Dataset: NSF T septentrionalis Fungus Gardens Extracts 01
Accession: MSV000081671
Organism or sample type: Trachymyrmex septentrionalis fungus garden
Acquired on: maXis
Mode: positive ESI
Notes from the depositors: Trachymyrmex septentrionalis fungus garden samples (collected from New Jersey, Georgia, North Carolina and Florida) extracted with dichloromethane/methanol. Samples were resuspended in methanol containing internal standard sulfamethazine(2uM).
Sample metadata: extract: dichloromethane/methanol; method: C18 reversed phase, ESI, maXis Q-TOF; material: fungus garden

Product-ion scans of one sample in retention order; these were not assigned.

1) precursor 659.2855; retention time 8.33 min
BIG PEAKS:
659.287
SMALL PEAKS:
215.060	219.098	311.280	329.071	361.294	363.135	395.090	412.385	419.259	502.229	525.177	526.175	582.249	583.239	617.338	638.303	639.300

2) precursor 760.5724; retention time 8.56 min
BIG PEAKS:
184.075	575.500
MID-SIZE PEAKS:
406.330	530.469	548.465	564.484	576.508
SMALL PEAKS:
246.228	272.258	276.229	295.245	336.286	407.338	418.247	562.490	589.522	659.445	719.459

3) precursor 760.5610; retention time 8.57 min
BIG PEAKS:
184.072	424.341	548.467	575.504
MID-SIZE PEAKS:
247.204	259.206	276.229	277.219	279.241	294.246	308.253	348.286	364.316	394.326	406.332	530.451	549.471	576.503

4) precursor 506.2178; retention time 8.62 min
BIG PEAKS:
191.142
MID-SIZE PEAKS:
192.150	316.085	411.365	450.158	506.215
SMALL PEAKS:
175.121	199.148	217.198	238.113	241.124	263.129	263.206	283.170	300.054	356.118	371.806	465.357

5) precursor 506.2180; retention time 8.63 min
BIG PEAKS:
191.146	411.362
MID-SIZE PEAKS:
175.118	176.057	192.144	204.178	216.153	227.115	241.187	253.157	269.202	285.167	292.228	292.255	301.054	351.188	356.118	385.310

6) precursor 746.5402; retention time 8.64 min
BIG PEAKS:
414.321	566.480	567.482
MID-SIZE PEAKS:
184.074	260.233	272.258	336.286	396.315	584.478	585.487	603.531	744.553
SMALL PEAKS:
259.149	277.212	294.240	330.267	602.539	604.547

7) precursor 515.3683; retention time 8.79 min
BIG PEAKS:
515.368
SMALL PEAKS:
175.072	188.111	189.114	205.122	249.172	299.113	367.292	380.418	427.354	456.338	459.423	469.158	485.389	499.420	513.240	513.352	513.445

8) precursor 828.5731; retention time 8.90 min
BIG PEAKS:
184.071
MID-SIZE PEAKS:
537.486	825.546
SMALL PEAKS:
231.141	341.221	385.259	391.284	405.167	478.321	486.163	506.388	571.467	597.484	675.437	727.647	738.504	769.556	796.543

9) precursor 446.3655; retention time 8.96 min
BIG PEAKS:
377.318	378.324	381.346
MID-SIZE PEAKS:
187.110	187.150	251.176	253.197	341.320	382.352	409.351
SMALL PEAKS:
185.137	201.159	211.146	227.174	254.207	255.169	255.210	443.389

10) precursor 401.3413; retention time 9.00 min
BIG PEAKS:
365.317	383.331	401.345
MID-SIZE PEAKS:
175.112	213.162	219.209	229.159	247.238
SMALL PEAKS:
189.130	193.192	197.132	201.129	225.162	253.191	275.239	323.272	366.321	384.336

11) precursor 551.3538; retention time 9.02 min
BIG PEAKS:
185.081	491.333	551.350
MID-SIZE PEAKS:
379.213	437.221	439.230	549.342	549.426	549.491
SMALL PEAKS:
266.140	267.091	377.239	380.236	406.187	492.363	548.382	548.434	549.628

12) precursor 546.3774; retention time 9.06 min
BIG PEAKS:
546.372
MID-SIZE PEAKS:
183.063	432.231	434.254	437.214	490.318	544.360
SMALL PEAKS:
189.130	195.092	209.077	265.141	266.156	376.177	427.354	435.248	489.321	526.489	544.489
